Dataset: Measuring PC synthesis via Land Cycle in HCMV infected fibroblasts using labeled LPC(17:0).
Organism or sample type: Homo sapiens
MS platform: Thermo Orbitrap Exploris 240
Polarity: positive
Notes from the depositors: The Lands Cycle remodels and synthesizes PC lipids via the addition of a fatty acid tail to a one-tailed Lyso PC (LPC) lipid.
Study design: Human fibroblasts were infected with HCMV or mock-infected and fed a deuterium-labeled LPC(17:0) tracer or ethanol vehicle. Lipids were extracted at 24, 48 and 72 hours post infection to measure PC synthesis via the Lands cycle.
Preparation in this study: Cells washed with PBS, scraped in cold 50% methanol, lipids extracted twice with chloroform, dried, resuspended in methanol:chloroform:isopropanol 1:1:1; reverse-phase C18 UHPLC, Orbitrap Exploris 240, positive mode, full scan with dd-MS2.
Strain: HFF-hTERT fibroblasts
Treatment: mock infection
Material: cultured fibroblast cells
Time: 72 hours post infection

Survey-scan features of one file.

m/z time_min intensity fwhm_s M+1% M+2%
537.488 10.10 1.0e5 6 - -
766.706 10.10 6.1e4 7 75 -
747.589 10.10 5.2e4 5 - -
731.616 10.11 3.2e5 6 57 -
383.331 10.11 7.6e4 4 - -
1128.315 10.13 2.5e5 4 96 89
632.537 10.13 7.4e4 3 - -
1431.006 10.15 5.4e4 14 76 -
630.618 10.20 6.7e4 4 - -
1419.006 10.21 1.4e5 11 95 -
1423.961 10.21 8.9e4 9 - -
1424.964 10.26 7.3e4 9 - -
698.665 10.28 6.4e4 7 43 -
753.670 10.28 6.0e4 6 55 -
796.738 10.29 3.2e5 6 62 21
768.707 10.29 2.6e5 5 53 17
537.488 10.29 1.4e5 5 41 -
747.589 10.29 1.0e5 5 - -
565.519 10.29 7.0e4 4 - -
663.628 10.29 6.7e4 3 - -
703.620 10.29 6.6e4 3 - -
808.738 10.29 6.4e4 5 53 -
799.603 10.29 5.6e4 5 - -
1421.013 10.29 5.5e4 11 - -
752.748 10.29 5.2e4 4 59 -
782.758 10.29 4.9e4 5 - -
1445.022 10.31 8.2e4 11 100 -
912.764 10.31 6.4e4 21 - -
708.722 10.31 5.3e4 5 - -
1449.977 10.32 6.5e4 7 70 42
1433.021 10.37 2.0e5 10 87 41
1437.977 10.37 9.2e4 12 103 55
1068.349 10.40 7.8e4 4 89 76
496.545 10.40 6.1e4 3 - -
1415.995 10.40 5.3e4 9 77 -
479.519 10.42 1.5e5 5 41 -
501.501 10.42 8.8e4 4 - -
1202.334 10.43 2.4e5 4 111 104
738.660 10.46 5.4e4 7 60 -
655.566 10.47 5.8e4 3 42 -
812.654 10.48 1.7e5 4 53 -
897.751 10.48 9.1e4 4 40 -
896.748 10.50 9.1e4 4 - -
1459.037 10.50 7.9e4 10 84 -
914.779 10.54 6.5e4 27 73 -
764.675 10.55 6.7e4 10 58 -
681.581 10.55 5.6e4 4 - -
1431.013 10.55 5.0e4 8 61 -
1447.037 10.57 2.0e5 9 86 49
848.769 10.57 6.6e4 11 74 -
1451.993 10.58 1.1e5 9 97 59
660.569 10.61 1.9e5 4 35 29
744.663 10.61 8.3e4 4 - -
665.524 10.61 6.1e4 4 - -
1473.975 10.61 5.1e4 12 106 -
209.117 10.62 4.8e5 45 - -
838.785 10.62 3.9e5 5 60 -
759.646 10.62 1.5e5 4 42 -
258.270 10.62 6.8e4 17 - -
752.676 10.68 7.5e4 8 49 -
699.649 10.72 5.1e4 75 - -
1276.353 10.73 2.1e5 4 127 -
1461.052 10.73 9.9e4 13 132 58
759.646 10.74 3.2e5 4 48 14
824.769 10.74 1.6e5 7 58 -
775.620 10.74 5.7e4 4 - -
1466.008 10.76 9.4e4 8 75 39
790.691 10.77 5.6e4 13 68 -
778.691 10.80 1.1e5 10 67 -
862.785 10.80 1.0e5 10 43 -
774.600 10.88 2.0e5 3 58 -
780.635 10.88 1.3e5 3 - -
850.785 10.88 1.1e5 7 72 -
788.616 10.88 1.0e5 4 - -
813.684 10.88 7.6e4 5 - -
787.603 10.88 6.5e4 4 - -
892.737 10.90 3.5e5 6 49 -
976.832 10.90 1.5e5 6 70 -
897.693 10.90 8.0e4 5 58 -
1476.072 10.90 4.9e4 12 - -
209.117 10.91 3.7e5 4 - -
766.691 10.91 1.6e5 7 62 -
835.237 10.91 5.1e4 25 - -
626.233 10.92 5.5e4 14 - -
804.707 10.95 1.3e5 12 50 -
888.800 10.95 8.1e4 23 - -
816.706 10.96 7.4e4 11 60 -
877.804 10.99 1.6e5 10 - -
797.662 10.99 8.3e4 10 - -
1350.372 11.00 1.9e5 4 131 -
792.707 11.03 2.6e5 10 61 26
876.800 11.03 2.2e5 10 - -
798.665 11.03 5.2e4 9 - -
898.785 11.09 4.9e4 30 - -
780.707 11.11 2.4e5 7 57 -
864.800 11.11 1.6e5 8 58 -
868.738 11.11 9.6e4 12 58 -
785.662 11.11 6.4e4 7 55 -
209.117 11.13 4.4e5 8 - -
918.810 11.13 5.6e4 11 47 -
830.722 11.17 1.8e5 9 56 -
914.816 11.17 1.2e5 10 - -
842.722 11.17 5.8e4 14 82 -
818.722 11.18 3.3e5 13 54 -
964.831 11.18 2.3e5 6 83 -
936.800 11.18 1.7e5 6 58 -
915.682 11.18 1.5e5 6 68 -
823.678 11.18 1.0e5 11 52 -
921.764 11.18 7.4e4 5 - -
951.819 11.18 7.0e4 7 - -
950.816 11.18 6.2e4 7 - -
899.708 11.20 6.1e5 6 62 17
902.816 11.20 2.7e5 22 - -
787.678 11.20 1.3e5 6 52 -
782.722 11.21 4.9e5 7 60 17
866.816 11.21 2.6e5 6 79 19
890.816 11.22 3.5e5 12 - -
936.779 11.22 4.9e4 3 81 -
885.672 11.24 4.1e5 4 77 22
863.690 11.24 3.8e5 4 63 19
950.795 11.24 2.6e5 5 54 27
768.707 11.24 2.4e5 6 50 -
922.764 11.24 2.0e5 5 74 22
811.678 11.24 1.7e5 10 60 19
852.800 11.24 1.7e5 7 54 -
907.727 11.24 1.2e5 5 72 -
901.646 11.24 1.0e5 4 - -
848.769 11.24 5.8e4 10 - -
548.358 11.24 5.1e4 67 - -
806.722 11.25 5.0e5 10 54 -
563.414 11.25 5.6e4 44 - -
773.662 11.25 5.6e4 6 - -
891.819 11.27 2.5e5 10 - -
1424.390 11.27 1.5e5 4 129 -
898.785 11.29 6.3e4 7 56 -
856.738 11.32 1.4e5 12 58 -
799.754 11.32 9.9e4 6 50 -
878.816 11.33 5.2e5 7 70 24
799.678 11.33 2.1e5 6 59 24
836.769 11.33 9.6e4 5 - -
883.847 11.33 6.3e4 5 - -
864.800 11.35 1.6e5 5 44 -
844.737 11.37 4.7e5 15 62 16
928.831 11.37 3.3e5 13 76 26
874.785 11.37 1.0e5 12 - -
835.747 11.37 5.3e4 6 - -
209.201 11.37 5.1e4 27 - -
886.784 11.37 4.9e4 7 - -
912.800 11.39 1.1e5 5 72 -
916.831 11.40 5.7e5 21 74 -
875.708 11.40 3.9e5 6 70 11
837.693 11.40 2.5e5 11 56 22
952.831 11.40 2.1e5 11 - -
940.832 11.40 2.1e5 11 64 -
849.693 11.40 1.5e5 12 53 -
891.682 11.40 8.4e4 14 82 -
209.117 11.42 4.9e5 17 - -
837.769 11.42 1.4e5 10 43 -
906.838 11.43 2.0e5 10 - -
910.866 11.43 7.3e4 22 - -
700.252 11.44 5.3e4 27 - -
825.769 11.46 2.0e5 9 59 -
862.785 11.46 1.1e5 8 - -
573.440 11.46 5.2e4 55 - -
917.698 11.47 5.7e5 6 53 14
825.693 11.47 4.4e5 9 55 19
923.779 11.47 3.6e5 6 57 22
866.816 11.47 2.3e5 4 63 21
953.835 11.47 1.7e5 11 - -
841.667 11.47 9.5e4 7 54 -
969.711 11.47 7.2e4 9 52 -
787.677 11.47 6.7e4 6 - -
830.725 11.47 6.5e4 9 - -
489.415 11.47 5.6e4 36 - -
864.787 11.48 9.5e4 13 - -
415.211 11.48 7.2e4 24 - -
882.753 11.50 1.3e5 11 65 -
909.863 11.50 1.2e5 9 - -
688.602 11.51 2.6e5 5 47 -
772.696 11.51 1.8e5 5 73 -
693.558 11.51 1.8e5 5 56 -
1025.957 11.51 6.3e4 8 - -
473.152 11.51 5.8e4 13 - -
863.785 11.53 1.8e5 13 - -
924.836 11.53 1.4e5 7 73 -
873.769 11.53 7.5e4 4 - -
1499.410 11.54 1.8e5 4 112 80
864.712 11.54 1.4e5 13 - -
1498.409 11.54 1.2e5 4 - -
897.863 11.54 1.0e5 6 74 -
879.682 11.54 6.1e4 12 - -
813.693 11.55 2.5e5 7 66 -
867.682 11.55 1.5e5 12 - -
879.819 11.55 1.0e5 7 - -
850.785 11.55 8.6e4 7 - -
813.769 11.57 1.6e5 7 54 -
769.673 11.57 6.5e4 7 - -
848.760 11.58 5.4e5 11 - -
888.800 11.58 2.1e5 12 86 -
936.881 11.58 1.3e5 9 - -
920.768 11.58 1.2e5 9 76 -
1004.863 11.58 7.5e4 9 72 -
551.356 11.58 5.9e4 34 - -
643.542 11.59 2.0e5 4 54 -
722.680 11.59 1.2e5 4 51 -
868.686 11.59 1.1e5 12 - -
900.800 11.59 1.0e5 15 - -
696.613 11.59 4.9e4 8 - -
852.712 11.61 4.1e5 12 - -
851.785 11.61 3.7e5 12 65 19
369.351 11.61 3.2e5 5 - -
863.708 11.61 2.4e5 12 - -
664.602 11.61 1.7e5 5 49 -
669.558 11.61 1.7e5 6 65 -
748.696 11.62 1.5e5 5 61 -
849.763 11.62 1.1e5 10 - -
925.724 11.62 5.8e4 5 - -
209.117 11.64 4.6e5 8 - -
937.885 11.64 5.3e4 13 - -
922.866 11.64 5.1e4 16 - -
812.760 11.64 5.0e4 11 - -
214.216 11.64 4.9e4 12 - -
551.371 11.65 5.8e4 4 - -
484.275 11.65 5.1e4 99 - -
461.309 11.65 5.0e4 35 - -
908.768 11.66 1.5e5 9 - -
815.703 11.66 6.1e4 10 - -
839.785 11.68 5.7e5 8 47 17
923.878 11.68 3.4e5 8 52 22
876.800 11.68 2.3e5 10 - -
801.693 11.68 1.9e5 5 54 -
844.740 11.68 1.3e5 12 - -
880.831 11.69 5.2e5 5 64 22
893.698 11.69 4.0e5 8 65 23
838.784 11.69 1.1e5 7 - -
559.493 11.69 8.1e4 35 - -
993.867 11.69 7.0e4 6 - -
488.337 11.69 5.6e4 76 - -
926.816 11.69 5.5e4 10 - -
490.389 11.69 5.4e4 45 - -
355.070 11.69 5.3e4 12 - -
914.816 11.70 4.5e5 9 77 -
855.682 11.70 1.4e5 10 77 -
837.763 11.70 1.3e5 7 - -
909.772 11.70 9.1e4 12 - -
946.785 11.70 6.1e4 7 - -
960.877 11.70 5.8e4 4 - -
529.414 11.70 5.3e4 32 - -
619.542 11.72 3.7e5 5 41 -
900.836 11.72 1.0e5 5 65 -
698.680 11.72 9.7e4 4 - -
927.818 11.72 7.3e4 15 - -
720.410 11.72 5.4e4 23 - -
735.547 11.73 4.3e5 5 55 -
784.696 11.73 4.1e5 5 - -
756.664 11.73 3.5e5 4 69 -
785.699 11.73 3.4e5 4 - -
741.629 11.73 2.2e5 4 - -
878.802 11.73 1.6e5 15 - -
770.679 11.73 1.0e5 4 - -
796.696 11.73 8.7e4 3 - -
992.863 11.73 7.7e4 25 - -
905.697 11.73 6.9e4 11 59 -
546.360 11.73 6.8e4 39 - -
928.794 11.73 5.7e4 4 - -
420.319 11.73 5.1e4 47 - -
889.724 11.74 2.1e5 12 72 -
964.737 11.74 1.2e5 14 82 -
935.788 11.74 9.7e4 7 - -
493.258 11.74 6.3e4 35 - -
299.062 11.74 6.2e4 17 - -
718.530 11.74 6.1e4 4 - -
563.413 11.74 5.0e4 8 - -
940.832 11.76 6.0e5 10 71 -
827.785 11.76 4.2e5 5 61 -
925.795 11.76 2.6e5 11 75 30
911.878 11.76 2.4e5 7 64 -
335.279 11.76 6.3e4 39 - -
843.682 11.77 1.5e5 7 57 -
832.740 11.77 1.0e5 7 66 -
512.337 11.77 6.0e4 12 - -
1049.835 11.77 5.1e4 12 - -
919.713 11.79 5.6e5 8 66 19
892.832 11.79 3.2e5 7 71 -
864.800 11.79 1.9e5 8 - -
934.784 11.79 1.1e5 11 - -
971.727 11.79 7.3e4 9 92 -
969.693 11.79 5.5e4 11 - -
1018.878 11.79 4.9e4 7 - -
882.701 11.80 1.7e5 11 39 -
1573.429 11.80 1.6e5 6 121 94
1572.429 11.80 8.7e4 4 - -
462.266 11.80 6.0e4 24 - -
640.602 11.81 6.2e5 5 47 -
926.852 11.81 3.3e5 8 68 20
661.532 11.81 1.7e5 5 53 -
710.680 11.81 9.4e4 4 65 -
948.834 11.81 8.1e4 7 - -
682.649 11.81 7.3e4 3 - -
660.353 11.81 6.5e4 28 - -
1048.832 11.81 6.1e4 14 - -
282.279 11.81 5.3e4 12 - -
835.237 11.81 5.2e4 30 - -
902.816 11.83 4.9e5 12 - -
1027.972 11.83 2.0e5 5 88 -
725.365 11.83 7.3e4 39 - -
886.730 11.83 6.7e4 6 - -
490.316 11.83 6.0e4 52 - -
587.456 11.83 5.9e4 39 - -
881.698 11.84 3.4e5 10 - -
863.779 11.84 2.9e5 11 - -
875.778 11.84 2.8e5 4 - -
947.874 11.84 2.5e5 13 - -
994.878 11.84 1.9e5 9 80 -
732.665 11.84 1.2e5 3 - -
760.696 11.84 1.1e5 4 - -
435.322 11.84 7.0e4 33 - -
617.466 11.84 5.7e4 13 - -
933.711 11.84 5.7e4 11 - -
910.784 11.85 4.0e5 10 60 -
939.900 11.85 2.5e5 7 - -
923.877 11.85 2.2e5 19 - -
576.506 11.85 5.5e4 8 - -
349.295 11.85 5.1e4 9 - -
601.486 11.85 5.1e4 6 - -
1006.878 11.87 2.3e5 7 78 -
856.809 11.87 8.0e4 9 - -
922.784 11.88 4.6e5 7 67 -
915.739 11.88 7.6e4 12 75 -
927.740 11.90 1.4e5 6 43 -
881.835 11.90 7.4e4 4 - -
766.580 11.90 5.9e4 13 - -
399.366 11.90 5.0e4 9 - -
869.698 11.91 4.9e5 8 59 21
894.847 11.91 4.8e5 5 90 32
858.755 11.91 4.3e5 9 58 -
815.709 11.91 1.7e5 5 70 -
575.503 11.91 1.3e5 14 - -
531.462 11.91 8.9e4 344 - -
852.797 11.91 7.0e4 3 - -
277.180 11.91 6.7e4 28 - -
940.904 11.91 5.9e4 7 - -
721.589 11.92 5.4e5 4 50 13
776.727 11.92 1.6e5 4 63 -
692.633 11.92 1.5e5 5 - -
737.563 11.92 1.2e5 6 - -
787.715 11.92 1.0e5 3 - -
258.270 11.92 9.9e4 81 - -
762.709 11.92 8.0e4 7 - -
786.712 11.92 7.9e4 4 - -
751.561 11.92 7.6e4 44 - -
678.363 11.92 6.7e4 24 - -
697.589 11.94 1.7e5 4 69 -
904.795 11.94 6.6e4 10 - -
370.355 11.95 4.2e5 5 - -
687.547 11.95 2.3e5 5 48 -
687.200 11.95 1.4e5 17 - -
708.664 11.95 1.2e5 4 - -
889.793 11.95 1.1e5 7 - -
431.243 11.95 6.2e4 51 - -
493.258 11.95 5.2e4 8 - -
736.696 11.96 1.6e5 4 58 -
904.817 11.96 1.2e5 6 - -
709.668 11.96 8.9e4 3 - -
472.217 11.96 7.0e4 33 - -
953.756 11.96 6.5e4 6 - -
768.707 11.96 4.9e4 12 - -
925.894 11.98 4.2e5 7 72 20
948.800 11.98 2.1e5 7 77 -
857.698 11.98 1.6e5 7 - -
633.558 11.98 1.4e5 5 46 -
947.727 11.98 1.2e5 9 58 -
1033.898 11.98 1.0e5 3 - -
1032.894 11.98 8.9e4 4 - -
225.196 11.98 6.3e4 10 - -
912.881 11.98 6.3e4 4 - -
574.316 11.98 6.0e4 27 - -
884.771 11.99 3.6e5 11 57 -
907.851 11.99 3.5e5 7 - -
846.755 11.99 2.0e5 7 - -
964.718 11.99 9.1e4 10 69 -
589.519 11.99 7.4e4 9 - -
883.847 11.99 6.0e4 4 - -
313.274 11.99 5.3e4 8 - -
593.466 11.99 4.9e4 6 - -
470.369 12.01 9.0e4 11 - -
488.301 12.01 8.2e4 26 - -
607.433 12.01 5.3e4 14 - -
454.228 12.01 5.2e4 4 - -
443.185 12.01 5.1e4 17 - -
858.702 12.02 9.0e4 7 - -
484.155 12.02 5.6e4 20 - -
579.402 12.02 5.5e4 6 - -
551.356 12.02 5.4e4 7 - -
891.740 12.03 4.3e5 16 61 -
892.818 12.03 3.1e5 15 - -
929.755 12.03 1.5e5 8 71 -
924.800 12.05 5.6e5 8 65 -
975.910 12.05 3.1e5 7 63 -
1008.894 12.05 3.1e5 8 69 -
